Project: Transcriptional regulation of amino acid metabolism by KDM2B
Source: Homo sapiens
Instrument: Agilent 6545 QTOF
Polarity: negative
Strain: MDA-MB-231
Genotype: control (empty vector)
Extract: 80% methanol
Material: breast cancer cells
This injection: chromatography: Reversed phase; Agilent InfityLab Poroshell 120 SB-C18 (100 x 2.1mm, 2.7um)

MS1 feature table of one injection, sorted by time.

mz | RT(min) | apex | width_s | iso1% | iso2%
385.315 | 17.94 | 9.5e4 | 50 | - | -
459.379 | 17.95 | 4.7e4 | 36 | - | -
509.334 | 17.95 | 4.4e4 | 75 | - | -
473.283 | 17.96 | 3.2e5 | 16 | - | -
553.495 | 17.96 | 5.3e4 | 14 | 42 | -
627.378 | 17.96 | 5.0e4 | 50 | - | -
614.430 | 17.96 | 4.7e4 | 50 | - | -
627.561 | 17.96 | 4.2e4 | 31 | - | -
413.025 | 17.96 | 3.7e4 | 64 | - | -
638.594 | 17.97 | 1.0e5 | 51 | - | -
613.364 | 17.97 | 5.4e4 | 14 | - | -
551.402 | 17.97 | 5.1e4 | 48 | - | -
333.018 | 17.99 | 5.6e4 | 20 | - | -
197.807 | 18.00 | 1.1e5 | 95 | - | -
449.024 | 18.00 | 3.8e4 | 3 | - | -
283.000 | 18.00 | 4.2e4 | 77 | - | -
146.937 | 18.01 | 3.3e5 | 373 | - | -
474.285 | 18.01 | 1.1e5 | 15 | 19 | -
365.024 | 18.01 | 5.0e4 | 128 | - | -
188.932 | 18.01 | 4.0e4 | 7 | - | -
489.362 | 18.02 | 9.2e4 | 32 | 46 | -
483.008 | 18.02 | 5.0e4 | 127 | - | -
381.337 | 18.02 | 4.3e4 | 6 | - | -
583.532 | 18.02 | 4.2e4 | 20 | - | -
417.341 | 18.03 | 2.5e5 | 82 | 30 | -
571.497 | 18.03 | 8.2e4 | 14 | - | -
525.357 | 18.03 | 7.5e4 | 50 | 45 | -
367.264 | 18.03 | 4.0e4 | 4 | - | -
347.034 | 18.03 | 3.9e4 | 12 | - | -
327.180 | 18.04 | 1.1e5 | 23 | 22 | -
173.027 | 18.05 | 8.2e4 | 5 | - | -
180.972 | 18.05 | 7.4e4 | 71 | - | -
180.988 | 18.06 | 6.7e4 | 6 | - | -
335.073 | 18.06 | 4.0e4 | 2 | - | -
393.172 | 18.07 | 6.1e4 | 14 | 27 | -
458.375 | 18.08 | 2.6e5 | 45 | - | -
399.275 | 18.08 | 8.0e4 | 4 | 31 | -
431.319 | 18.08 | 7.7e4 | 100 | - | -
613.429 | 18.08 | 5.0e4 | 2 | - | -
539.372 | 18.08 | 3.8e4 | 23 | - | -
285.244 | 18.09 | 1.9e5 | 5 | 18 | -
146.030 | 18.09 | 5.4e4 | 13 | - | -
417.017 | 18.09 | 3.8e4 | 14 | - | -
449.006 | 18.09 | 3.7e4 | 7 | - | -
269.212 | 18.10 | 4.2e4 | 24 | - | -
397.030 | 18.10 | 4.1e4 | 39 | - | -
173.023 | 18.11 | 7.6e4 | 4 | - | -
199.804 | 18.16 | 6.2e4 | 46 | - | -
355.286 | 18.16 | 5.3e4 | 4 | - | -
207.046 | 18.17 | 7.1e4 | 3 | - | -
395.014 | 18.17 | 3.6e4 | 27 | - | -
435.211 | 18.19 | 1.1e5 | 14 | 35 | -
192.928 | 18.19 | 6.2e4 | 120 | - | -
449.024 | 18.19 | 3.7e4 | 18 | - | -
173.027 | 18.20 | 8.7e4 | 7 | - | -
501.037 | 18.20 | 4.3e4 | 148 | - | -
551.033 | 18.20 | 4.3e4 | 84 | - | -
586.437 | 18.23 | 4.6e4 | 39 | - | -
405.283 | 18.23 | 3.8e4 | 2 | - | -
333.081 | 18.24 | 6.1e4 | 12 | - | -
367.246 | 18.24 | 6.0e4 | 4 | - | -
371.015 | 18.24 | 4.5e4 | 36 | - | -
630.441 | 18.25 | 4.8e4 | 57 | - | -
611.564 | 18.25 | 4.4e4 | 29 | - | -
451.038 | 18.26 | 4.7e4 | 24 | - | -
579.392 | 18.26 | 3.6e4 | 40 | - | -
599.530 | 18.28 | 6.5e4 | 18 | - | -
419.032 | 18.28 | 5.9e4 | 121 | - | -
429.194 | 18.28 | 7.8e4 | 7 | 27 | 45
585.436 | 18.28 | 5.7e4 | 14 | - | -
405.265 | 18.28 | 5.2e4 | 4 | - | -
656.439 | 18.28 | 5.0e4 | 11 | - | -
500.419 | 18.28 | 4.4e4 | 9 | - | -
515.014 | 18.28 | 3.8e4 | 86 | - | -
501.415 | 18.30 | 1.8e5 | 10 | 32 | -
491.387 | 18.30 | 8.3e4 | 13 | 52 | 38
571.419 | 18.30 | 7.2e4 | 18 | - | -
570.423 | 18.30 | 5.7e4 | 16 | - | -
472.312 | 18.30 | 3.8e4 | 6 | - | -
495.028 | 18.30 | 3.7e4 | 36 | - | -
337.029 | 18.31 | 8.7e4 | 170 | - | -
443.280 | 18.31 | 8.0e4 | 6 | - | -
612.432 | 18.31 | 7.1e4 | 18 | - | -
351.252 | 18.31 | 6.0e4 | 8 | - | -
480.309 | 18.31 | 3.7e4 | 5 | - | -
344.286 | 18.31 | 3.6e4 | 8 | - | -
329.269 | 18.32 | 1.5e5 | 7 | 22 | -
345.282 | 18.32 | 1.2e5 | 8 | 22 | -
613.429 | 18.32 | 6.5e4 | 13 | - | -
473.004 | 18.32 | 5.7e4 | 144 | - | -
442.284 | 18.32 | 5.3e4 | 6 | - | -
401.310 | 18.32 | 5.1e4 | 61 | 43 | -
657.437 | 18.32 | 4.0e4 | 15 | 65 | -
379.001 | 18.32 | 3.8e4 | 135 | - | -
110.984 | 18.32 | 3.7e4 | 16 | - | -
610.561 | 18.33 | 1.8e5 | 29 | - | -
128.996 | 18.33 | 5.9e4 | 12 | - | -
331.022 | 18.33 | 4.6e4 | 43 | - | -
413.222 | 18.34 | 4.8e4 | 8 | - | -
631.440 | 18.34 | 4.2e4 | 57 | - | -
